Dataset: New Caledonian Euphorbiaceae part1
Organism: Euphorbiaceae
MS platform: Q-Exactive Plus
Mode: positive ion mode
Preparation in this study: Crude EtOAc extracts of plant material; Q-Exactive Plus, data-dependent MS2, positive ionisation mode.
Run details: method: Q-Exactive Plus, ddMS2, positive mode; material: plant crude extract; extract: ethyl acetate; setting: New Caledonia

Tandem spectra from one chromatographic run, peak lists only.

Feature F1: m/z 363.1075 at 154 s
    95.0494;24
    109.0287;26
    111.0442;9
    114.0915;8
    123.0441;16
    131.0492;7
    133.0284;76
    135.0441;8
    137.0597;12
    139.0389;22
    141.0546;34
    146.0360;24
    147.0438;14
    149.0233;11
    149.0595;10
    150.0313;9
    151.0391;6
    153.0545;33
    163.0389;18
    165.0546;75
    166.0624;65
    167.0693;9
    168.0780;6
    169.0495;12
    177.0545;43
    178.0624;100
    179.0659;6
    193.0495;49

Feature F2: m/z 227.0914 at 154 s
    114.0915;8
    149.0598;5
    153.0545;7
    167.0704;6
    170.0573;100
    171.0605;6
    185.0809;27
    197.0446;10
    209.0809;5
    212.0679;16
    227.0910;10

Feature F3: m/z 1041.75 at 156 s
    1040.7455;81
    1041.7479;100

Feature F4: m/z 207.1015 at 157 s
    151.0752;5
    161.0595;10
    175.0752;6
    176.0830;100
    177.0880;11
    192.0779;9
    207.1014;27

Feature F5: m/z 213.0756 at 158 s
    88.0761;10
    125.0598;32
    153.0544;100
    154.0578;6
    155.0339;5
    170.0572;37
    183.0651;8
    198.0520;11
    213.0753;8

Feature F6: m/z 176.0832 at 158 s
    103.0544;6
    105.0700;5
    133.0647;15
    149.0596;9
    161.0595;100
    162.0629;7
    176.0830;74

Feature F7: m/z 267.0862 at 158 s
    191.0337;7
    192.0413;5
    206.0569;5
    207.0649;6
    209.0443;7
    219.0285;32
    234.0520;11
    237.0390;100
    238.0424;9
    252.0624;31
    267.0859;10

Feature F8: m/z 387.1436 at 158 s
    103.0543;7
    105.0701;19
    106.0415;13
    107.0495;9
    114.0912;8
    121.0649;14
    131.0491;18
    132.0576;5
    133.0647;49
    135.0440;5
    137.0595;6
    149.0596;100
    150.0629;6
    160.0515;8
    161.0595;32
    163.0388;13
    163.0749;5
    165.0548;6
    167.0700;16
    177.0544;85
    178.0588;6
    179.0701;20
    180.0775;8
    191.0702;14
    192.0778;33
    193.0491;8
    207.0648;17
    215.0700;10

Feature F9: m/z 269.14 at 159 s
    63.9639;21
    192.0378;7
    193.0448;6
    208.0688;6
    210.0475;10
    213.0963;8
    219.0286;7
    220.0319;31
    221.0339;10
    231.1080;10
    235.0558;12
    236.0623;6
    237.0398;16
    238.0426;100
    239.0444;34
    245.0477;15
    246.0502;10
    253.0663;31
    254.0679;13
    269.1366;33

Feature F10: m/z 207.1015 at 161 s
    151.0751;5
    161.0594;10
    175.0752;5
    176.0829;100
    177.0877;11
    192.0778;7
    207.1013;26

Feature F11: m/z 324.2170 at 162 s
    288.1953;49
    289.1997;5
    306.2058;100
    307.2094;15

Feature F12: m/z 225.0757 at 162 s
    62.0190;5
    99.0445;6
    123.0442;6
    135.0439;6
    151.0385;4
    151.0756;19
    152.0465;6
    155.9747;6
    162.0674;7
    163.0389;8
    165.0068;12
    165.0912;20
    167.0338;23
    167.0704;14
    168.0776;6
    169.0496;6
    177.9561;4
    181.0497;17
    181.0856;13
    182.0574;34
    193.0858;10
    195.0287;6
    195.0650;4
    197.0445;9
    197.0809;6
    210.0524;25
    210.0881;21
    225.0756;100

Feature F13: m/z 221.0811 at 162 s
    133.0648;3
    160.0517;3
    163.0389;7
    177.0546;13
    178.0623;9
    188.0468;66
    189.0501;6
    191.0338;4
    206.0575;9
    221.0808;100

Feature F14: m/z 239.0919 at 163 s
    91.0548;9
    119.0496;15
    123.0807;16
    133.0651;10
    137.0599;11
    147.0442;18
    151.0755;50
    155.0704;11
    161.0598;11
    163.0388;9
    164.0470;22
    165.0914;12
    175.0392;12
    177.0548;10
    179.0705;100
    180.0738;10
    181.0498;19
    183.0654;55
    192.0419;70
    193.0492;17
    193.0859;10
    196.0732;62
    207.0654;69
    208.0714;15
    211.0966;13
    223.0601;15
    224.0665;11
    239.0909;9

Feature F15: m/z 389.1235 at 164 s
    55.0185;5
    103.0547;7
    114.0916;11
    131.0491;11
    133.0285;28
    135.0441;6
    137.0597;43
    145.0282;5
    146.0362;25
    147.0441;31
    149.0597;14
    153.0546;23
    161.0232;12
    161.0596;7
    163.0389;20
    165.0546;100
    166.0616;13
    177.0546;65
    178.0624;94
    179.0678;9
    193.0496;27
    195.0653;6
    231.0650;11
    263.0704;6
    281.0802;6
    293.0806;8
    338.0785;5
    339.0869;8

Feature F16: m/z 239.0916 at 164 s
    91.0546;12
    119.0494;17
    123.0806;16
    133.0649;11
    137.0600;10
    147.0441;20
    151.0754;52
    152.0788;11
    155.0702;13
    161.0597;11
    164.0468;22
    165.0911;10
    175.0390;12
    177.0547;12
    179.0703;100
    180.0737;25
    181.0495;25
    183.0652;57
    184.0686;12
    192.0417;72
    193.0471;25
    193.0857;9
    196.0730;68
    197.0765;16
    207.0652;68
    208.0699;25
    211.0964;13
    221.0807;11

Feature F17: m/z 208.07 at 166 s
    91.0547;7
    119.0496;11
    135.0443;5
    136.0523;5
    137.0602;4
    146.0365;5
    147.0443;19
    148.0520;6
    149.0601;7
    151.0755;9
    161.0599;5
    162.0314;5
    163.0391;25
    164.0468;28
    165.0512;5
    174.0313;8
    175.0391;12
    176.0464;8
    177.0548;16
    179.0704;35
    180.0738;8
    191.0338;4
    192.0419;100
    193.0478;38
    208.0689;40

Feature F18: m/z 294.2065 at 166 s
    248.2002;2
    276.1960;48
    277.1992;5
    294.2067;100

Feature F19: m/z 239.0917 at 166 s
    55.0186;8
    91.0547;11
    119.0493;14
    123.0806;14
    133.0648;11
    136.0518;7
    137.0601;9
    147.0440;15
    151.0754;45
    155.0701;8
    161.0599;8
    164.0469;19
    165.0914;10
    175.0390;11
    177.0549;11
    179.0703;100
    180.0737;8
    181.0496;23
    183.0652;51
    192.0417;72
    193.0488;15
    193.0862;8
    196.0730;63
    207.0652;68
    208.0720;15
    211.0965;11
    221.0806;8
    239.0916;8

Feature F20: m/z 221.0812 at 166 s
    63.9714;7
    103.0548;5
    105.0702;5
    131.0491;5
    133.0650;53
    146.0362;7
    160.0520;21
    161.0597;25
    162.0677;10
    163.0390;13
    163.0754;6
    177.0549;8
    178.0625;43
    188.0470;20
    191.0340;17
    193.0861;59
    194.0890;6
    206.0576;100
    207.0609;8
    221.0808;68

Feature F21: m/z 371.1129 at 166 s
    131.0494;8
    133.0286;25
    137.0598;22
    146.0363;33
    147.0442;39
    149.0598;10
    153.0545;11
    161.0234;15
    161.0597;7
    163.0390;16
    165.0547;48
    177.0548;56
    178.0625;100
    179.0665;6
    193.0497;22
    235.0752;6
    251.0695;5
    263.0705;8
    265.0860;8
    266.0577;15
    278.0574;6
    280.0730;7
    281.0806;12
    292.0728;5
    293.0808;15
    321.0755;6
    338.0777;5
    339.0867;8

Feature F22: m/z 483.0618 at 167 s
    114.0916;59
    147.0444;41
    177.0546;49
    224.9846;36
    234.9682;79
    235.9768;100
    236.9844;39
    248.9849;44
    250.9640;37
    251.9711;41
    252.9795;54
    264.9794;81
    265.9881;68
    266.9948;39
    282.9899;69
    338.9946;35
    343.0271;46
    353.0114;39
    366.9890;49
    367.9985;42
    371.0218;80
    377.9821;43
    381.0061;91
    382.0127;36
    383.0233;48
    383.9896;84
    399.0167;85
    409.0003;56

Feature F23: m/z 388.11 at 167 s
    55.0185;5
    131.0492;7
    133.0284;31
    135.0440;6
    137.0597;39
    145.0284;5
    146.0362;21
    147.0440;34
    149.0233;6
    149.0596;16
    153.0545;18
    161.0233;16
    161.0596;8
    163.0389;19
    165.0546;100
    166.0623;10
    168.0780;5
    177.0546;55
    178.0623;71
    179.0701;5
    193.0495;29
    195.0650;7
    231.0649;5
    263.0700;6
    266.0572;5
    281.0804;8
    293.0804;6
    339.0860;8

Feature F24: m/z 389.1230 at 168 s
    131.0492;7
    133.0283;32
    137.0597;42
    145.0285;6
    146.0361;22
    147.0440;33
    149.0596;16
    153.0545;14
    161.0233;14
    161.0597;5
    163.0386;19
    165.0546;100
    166.0612;10
    177.0546;59
    178.0623;69
    179.0681;7
    193.0495;29
    195.0653;9
    219.0646;5
    265.0871;5
    281.0803;6
    293.0804;5
    339.0856;10

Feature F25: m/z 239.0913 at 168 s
    55.0186;9
    91.0546;11
    119.0494;18
    123.0806;14
    133.0649;10
    137.0598;11
    147.0441;21
    151.0753;54
    152.0786;10
    155.0702;12
    161.0594;10
    164.0467;23
    165.0907;11
    175.0389;12
    177.0545;12
    179.0702;100
    180.0736;24
    181.0494;26
    183.0652;54
    184.0685;12
    192.0415;73
    193.0471;26
    196.0729;71
    197.0768;17
    207.0655;71
    208.0699;26
    211.0962;12
    221.0806;11

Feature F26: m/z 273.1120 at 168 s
    209.0959;7
    227.1065;99
    228.1098;11
    255.1014;100
    256.1047;12
    273.1119;10

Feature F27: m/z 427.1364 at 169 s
    64.0406;12
    64.0443;42
    64.0471;5
    114.0915;71
    121.0282;10
    122.0154;4
    217.0472;100
    230.0563;4
    253.7349;4

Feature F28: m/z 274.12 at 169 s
    199.1119;4
    209.0960;9
    212.0832;5
    215.1068;11
    227.1066;98
    228.1100;30
    255.1015;100
    256.1048;35

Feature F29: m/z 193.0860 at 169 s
    63.9921;4
    105.0701;9
    133.0647;100
    134.0681;6
    161.0595;40
    193.0858;12

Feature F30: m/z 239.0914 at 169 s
    55.0186;8
    91.0545;10
    119.0494;16
    123.0806;15
    133.0648;9
    137.0596;11
    147.0439;18
    149.0593;7
    151.0752;50
    155.0699;13
    161.0593;11
    164.0466;20
    165.0910;10
    175.0390;12
    177.0547;11
    179.0701;100
    180.0737;9
    181.0491;21
    183.0651;57
    192.0415;75
    193.0486;17
    193.0854;8
    196.0729;72
    207.0652;71
    208.0712;17
    211.0965;17
    221.0806;12
    239.0906;7

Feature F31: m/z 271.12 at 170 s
    105.0336;4
    109.0648;13
    137.0596;30
    149.0597;9
    151.0749;7
    153.0545;9
    154.0625;12
    168.0776;8
    169.0857;67
    177.0546;11
    179.0702;8
    181.0492;5
    182.0573;52
    196.0733;14
    197.0807;100
    198.0842;7
    207.0645;7
    211.0962;21
    213.0751;10
    238.0831;5
    239.0912;53
    243.1012;7
    257.0812;11
    271.1161;5

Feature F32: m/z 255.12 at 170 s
    72.0813;16
    135.0803;5
    139.0752;4
    163.0752;5
    167.0702;12
    170.0571;4
    180.0780;7
    192.0779;8
    193.0494;40
    195.1016;12
    212.0671;12
    225.0755;69
    226.0793;5
    227.0899;9
    227.1068;20
    240.0990;100
    241.1023;10

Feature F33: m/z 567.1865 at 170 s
    64.0839;34
    96.0812;10
    106.0416;5
    114.0914;84
    121.0649;5
    131.0490;15
    133.0650;15
    147.0439;15
    149.0597;58
    153.0537;17
    161.0597;14
    163.0388;6
    165.0545;9
    168.0782;11
    177.0544;100
    178.0622;46
    179.0688;6
    181.0500;5
    189.0539;21
    193.0499;10
    203.0706;5
    209.1646;16
    210.1483;13
    219.0653;15
    228.1596;22
    282.0877;5
    325.1072;10
    358.2711;5

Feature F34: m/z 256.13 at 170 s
    72.0813;8
    135.0803;5
    139.0753;5
    163.0750;5
    165.0545;5
    167.0701;13
    170.0571;5
    180.0779;6
    183.0651;4
    192.0779;9
    193.0494;50
    194.0530;9
    195.1015;14
    212.0676;14
    225.0755;74
    226.0789;16
    227.0900;11
    240.0989;100
    241.1023;28

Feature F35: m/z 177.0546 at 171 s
    55.9349;8
    71.0133;3
    88.9688;3
    91.0545;7
    93.0700;7
    103.0544;72
    104.0576;3
    106.0413;21
    117.0335;20
    119.0491;4
    121.0649;21
    121.1012;3
    128.9506;22
    131.0492;39
    134.0360;7
    134.9552;3
    135.0439;6
    135.9450;9
    145.0281;17
    146.0363;8
    146.9613;11
    149.0596;64
    153.9560;4
    162.0310;7
    163.0383;3
    177.0544;100

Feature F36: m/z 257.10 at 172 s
    137.0593;7
    151.0759;6
    178.0623;6
    179.0701;19
    182.0573;10
    183.0644;7
    193.0488;7
    194.0530;18
    196.1036;6
    197.0803;10
    200.0677;28
    206.0568;8
    207.0647;9
    209.0443;23
    213.0715;5
    215.0700;42
    224.0676;88
    225.0739;18
    226.0788;30
    227.0547;100
    227.0788;7
    228.0585;7
    239.0909;35
    241.1022;54
    242.0785;93
    242.1041;11
    243.0818;9
    257.1017;20

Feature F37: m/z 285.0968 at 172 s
    114.0915;6
    154.0626;15
    168.0418;6
    169.0857;4
    183.0650;28
    185.0437;5
    200.0676;64
    201.0712;6
    205.0493;5
    206.0566;5
    207.0647;5
    209.0438;13
    215.0910;5
    222.0529;9
    224.0676;21
    225.0732;5
    234.0516;15
    237.0390;100
    237.0730;8
    238.0419;7
    252.0623;90
    253.0649;9
    267.0860;29

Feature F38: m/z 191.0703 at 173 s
    105.0701;15
    133.0647;100
    134.0681;6
    161.0595;77
    162.0627;5
    163.0752;7
    191.0700;27

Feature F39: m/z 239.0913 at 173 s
    55.0185;11
    119.0491;18
    123.0805;16
    133.0647;11
    147.0439;21
    151.0752;55
    155.0702;10
    161.0596;13
    164.0466;19
    175.0390;13
    177.0546;20
    178.0625;11
    179.0700;100
    181.0492;22
    183.0650;57
    190.0621;12
    192.0415;80
    193.0488;20
    193.0855;20
    196.0728;82
    206.0572;12
    207.0649;74
    208.0708;16
    209.0804;18
    211.0963;26
    221.0804;31
    224.1040;47
    239.0909;11

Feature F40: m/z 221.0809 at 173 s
    133.0647;18
    135.0440;6
    147.0439;15
    150.0673;5
    160.0520;10
    161.0599;9
    162.0673;30
    163.0386;21
    163.0742;7
    174.0310;5
    174.9848;5
    175.0390;12
    176.0466;11
    177.0544;11
    178.0622;43
    188.0468;6
    189.0544;11
    190.0622;100
    191.0337;58
    191.0667;12
    192.0384;5
    193.0857;73
    194.0894;7
    206.0571;60
    207.0609;8
    221.0806;79

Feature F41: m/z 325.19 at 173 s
    79.0547;5
    81.0703;11
    109.0650;100
    140.1068;17
    168.0805;10
    306.2058;8
    307.1807;8

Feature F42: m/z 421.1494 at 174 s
    57.0341;29
    114.0914;35
    147.0439;12
    153.0543;100
    163.0388;14
    169.0494;14
    177.0542;20
    179.0701;12
    183.0649;15
    193.0491;7
    195.0643;8
    205.0861;12
    207.0648;11
    218.0569;9
    251.0907;22
    269.0807;9
    271.0583;7
    289.1058;12
    293.0797;18
    310.0829;13
    315.0872;12
    321.0749;22
    325.1069;21
    338.0771;24
    339.0835;11
    353.1009;45
    354.1053;11
    355.0804;18

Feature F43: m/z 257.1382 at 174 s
    177.0543;6
    193.0861;5
    194.0940;6
    196.0727;56
    197.0791;9
    208.1090;10
    209.0806;17
    211.0962;46
    212.0997;5
    215.0700;100
    216.0735;11
    224.0714;5
    224.1038;54
    225.1073;9
    227.0543;6
    234.9512;4
    239.1277;4
    242.0782;5

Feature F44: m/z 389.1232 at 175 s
    63.9447;14
    63.9484;29
    107.0492;7
    114.0914;57
    131.0484;6
    133.0281;32
    137.0594;33
    146.0361;26
    147.0438;39
    149.0231;7
    149.0598;19
    153.0545;29
    161.0234;13
    161.0595;11
    163.0388;24
    165.0544;100
    166.0613;18
    167.0334;11
    167.0699;6
    177.0542;63
    178.0621;87
    179.0688;15
    193.0488;37
    231.0650;6
    281.0808;6
    339.0851;15
    356.0887;16
    374.0985;11

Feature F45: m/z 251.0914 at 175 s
    177.0544;8
    193.0494;8
    203.0336;9
    207.0650;17
    218.0571;18
    221.0442;100
    222.0476;9
    236.0676;29
    251.0911;54

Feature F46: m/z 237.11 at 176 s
    148.0517;5
    163.0752;42
    176.0466;26
    178.0622;10
    190.0623;6
    191.0339;9
    191.0701;60
    192.0739;6
    193.0494;16
    204.0416;16
    205.0858;10
    206.0935;100
    207.0286;16
    207.0654;6
    207.0972;13
    209.0809;4
    222.0520;43
    223.0553;4
    237.1094;6

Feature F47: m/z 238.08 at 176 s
    148.0518;4
    163.0754;46
    164.0789;8
    176.0468;21
    176.0827;4
    177.0509;5
    178.0626;8
    179.0702;5
    190.0626;6
    191.0344;5
    191.0703;71
    192.0738;15
    193.0496;10
    204.0416;10
    205.0859;10
    206.0938;100
    207.0291;13
    207.0664;8
    207.0973;27
    222.0523;26
    223.0559;6
    238.0791;23

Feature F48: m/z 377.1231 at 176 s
    95.0498;12
    107.0493;10
    114.0916;16
    123.0442;8
    131.0491;14
    132.0569;21
    133.0285;100
    133.0649;9
    137.0599;14
    139.0389;10
    149.0600;9
    150.0309;13
    160.0519;20
    161.0600;11
    163.0393;8
    165.0546;51
    167.0704;35
    177.0548;20
    179.0703;20
    180.0781;91
    181.0837;9
    182.0938;17
    191.0699;11
    192.0781;94
    193.0497;65
    207.0654;10
    236.0680;9
    311.0212;10

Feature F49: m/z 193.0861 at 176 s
    55.0186;100
    103.0545;4
    105.0702;6
    133.0650;24
    137.0598;14
    150.0676;9
    160.0519;13
    161.0598;48
    162.0675;19
    165.0913;6
    175.0754;44
    178.0626;7
    193.0860;41

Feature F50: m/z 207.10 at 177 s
    163.0754;16
    175.0755;6
    176.0832;10
    191.0703;100
    192.0737;24
    207.0988;7

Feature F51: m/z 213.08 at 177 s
    57.0342;71
    58.0376;29
    125.0599;27
    153.0547;100
    154.0580;6
    170.0574;37
